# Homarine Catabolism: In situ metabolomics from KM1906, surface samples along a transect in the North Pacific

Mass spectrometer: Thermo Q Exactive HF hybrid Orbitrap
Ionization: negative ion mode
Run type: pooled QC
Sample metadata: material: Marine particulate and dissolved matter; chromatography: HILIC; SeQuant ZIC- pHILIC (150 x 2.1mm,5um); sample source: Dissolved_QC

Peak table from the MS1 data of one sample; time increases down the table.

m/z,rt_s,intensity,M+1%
202.073,799,6.1e4,-
87.008,799,5.2e4,-
105.935,799,3.3e4,-
212.019,800,1.0e5,-
220.936,800,5.0e4,-
71.013,801,6.9e4,-
256.237,801,5.9e4,-
63.961,801,4.9e4,-
152.986,803,6.8e4,-
157.086,803,4.5e4,-
211.913,804,2.1e5,-
212.240,805,1.6e5,-
414.877,805,6.3e4,-
272.922,805,4.9e4,-
166.957,806,2.2e5,-
74.993,806,5.8e4,-
198.079,806,5.4e4,-
498.833,806,4.3e4,-
259.922,806,4.0e4,-
123.601,806,3.5e4,-
101.023,807,1.1e5,-
258.922,807,2.1e5,-
215.002,807,5.7e4,-
337.899,807,5.4e4,-
312.900,807,5.2e4,-
297.918,808,4.8e4,-
140.978,808,3.6e4,-
111.019,809,7.7e4,-
97.040,809,6.3e4,-
246.930,809,4.7e4,-
171.139,810,7.3e4,-
93.017,810,5.6e4,-
94.931,810,4.6e4,-
212.235,811,1.5e5,-
346.874,811,3.4e4,-
212.016,812,8.9e4,-
143.071,812,5.8e4,-
206.163,812,5.1e4,-
189.078,813,1.1e5,-
198.968,813,7.9e4,-
201.990,813,4.6e4,-
298.914,815,1.8e5,-
294.889,815,4.8e4,-
257.925,816,4.8e4,-
358.881,817,1.5e5,-
172.062,817,5.4e4,-
398.874,818,1.2e5,-
436.858,818,9.9e4,-
97.040,819,8.8e4,-
117.091,819,8.4e4,-
199.170,819,7.0e4,-
176.929,819,5.8e4,-
222.969,819,4.8e4,-
173.083,819,4.5e4,-
74.992,820,6.3e4,-
335.903,820,6.0e4,-
137.940,820,4.4e4,-
121.040,821,8.0e4,-
65.997,821,7.8e4,-
334.897,821,7.4e4,-
134.072,821,6.0e4,-
99.989,821,4.6e4,-
122.035,823,1.9e5,-
90.009,823,1.6e5,-
66.009,823,1.3e5,-
108.019,823,8.8e4,-
87.008,823,5.8e4,-
297.918,823,4.9e4,-
336.899,824,2.1e5,-
227.297,824,8.8e4,-
180.958,824,9.1e4,-
280.904,824,7.3e4,-
220.936,824,6.4e4,-
182.009,824,6.1e4,-
370.869,824,5.9e4,-
117.018,824,5.4e4,-
94.029,826,6.1e4,-
140.965,826,5.2e4,-
112.998,827,4.5e4,-
96.008,828,6.1e4,-
536.818,828,5.0e4,-
146.024,828,4.7e4,-
129.091,829,1.5e5,-
61.970,829,7.2e4,-
62.970,829,5.0e4,-
94.931,829,3.8e4,-
212.133,830,9.7e4,-
134.972,831,1.6e5,-
61.036,831,7.5e4,-
174.947,831,5.9e4,-
257.925,831,5.5e4,-
131.036,832,1.7e5,-
147.067,832,9.6e4,-
137.035,832,7.8e4,-
185.083,832,5.4e4,-
118.998,832,5.0e4,-
189.078,834,9.3e4,-
115.003,834,6.8e4,-
206.163,834,6.4e4,-
100.039,834,4.1e4,-
68.013,835,3.1e5,-
136.051,835,2.1e5,-
114.019,835,9.7e4,-
111.019,835,8.6e4,-
198.078,835,6.0e4,-
96.056,835,5.1e4,-
93.034,836,3.1e5,-
78.958,836,8.8e4,-
149.008,837,2.0e5,-
96.969,837,1.7e5,-
135.035,837,5.6e4,-
256.944,837,5.2e4,-
212.016,838,7.9e4,-
79.956,838,7.5e4,-
165.019,838,7.4e4,-
152.035,839,8.5e4,-
199.170,839,8.1e4,-
380.863,839,6.4e4,-
452.930,840,2.6e5,23
368.926,840,5.7e4,-
95.013,840,5.1e4,-
156.996,841,9.8e4,-
100.490,841,7.6e4,-
283.630,841,5.8e4,-
328.933,842,1.4e5,-
201.985,842,7.7e4,-
93.017,842,5.2e4,-
94.992,842,4.5e4,-
155.988,842,1.9e5,-
129.055,843,7.1e4,-
140.977,843,5.3e4,-
296.937,843,5.2e4,-
131.036,844,2.4e5,-
136.051,844,2.0e5,-
121.051,844,1.9e5,-
147.067,844,1.2e5,-
93.008,844,1.2e5,-
175.062,844,1.1e5,-
149.046,844,1.0e5,-
171.983,844,9.8e4,-
172.062,844,8.8e4,-
111.019,844,6.6e4,-
61.036,844,6.6e4,-
396.866,844,3.5e4,-
157.051,845,1.1e5,-
87.008,845,7.9e4,-
257.925,846,8.8e4,-
276.932,847,1.1e5,-
158.016,847,3.7e4,-
66.009,848,1.4e5,-
65.997,848,1.0e5,-
280.904,848,6.8e4,-
114.019,848,6.5e4,-
420.856,848,5.7e4,-
256.237,848,5.6e4,-
259.921,849,5.1e4,-
244.906,849,3.8e4,-
458.841,850,9.2e4,-
380.863,850,5.9e4,-
137.940,851,4.0e4,-
212.133,852,9.1e4,-
337.899,852,5.6e4,-
150.962,853,7.9e4,-
216.934,853,5.8e4,-
96.056,853,5.5e4,-
204.497,854,1.3e5,-
360.889,854,6.1e4,-
196.936,854,4.8e4,-
256.928,855,3.9e4,-
335.903,856,5.0e4,-
288.950,857,2.7e5,-
211.912,857,2.3e5,-
212.235,857,1.7e5,-
198.954,857,1.2e5,-
110.969,857,8.2e4,-
258.894,857,5.9e4,-
270.939,857,5.6e4,-
71.013,857,5.4e4,-
146.024,857,4.8e4,-
289.950,857,4.0e4,-
340.931,858,1.2e5,-
287.954,858,8.7e4,-
61.970,858,7.6e4,-
93.017,858,4.9e4,-
94.931,858,4.5e4,-
262.954,859,2.9e5,-
210.972,859,2.1e5,-
224.906,859,1.9e5,-
222.008,859,1.0e5,-
366.928,859,8.9e4,-
192.910,859,8.1e4,-
314.890,859,7.6e4,-
378.871,859,5.6e4,-
236.912,860,1.6e5,-
208.937,860,7.9e4,-
264.899,860,4.8e4,-
158.934,860,2.8e5,-
61.001,860,2.4e5,-
260.874,860,2.0e5,-
272.922,860,8.7e4,-
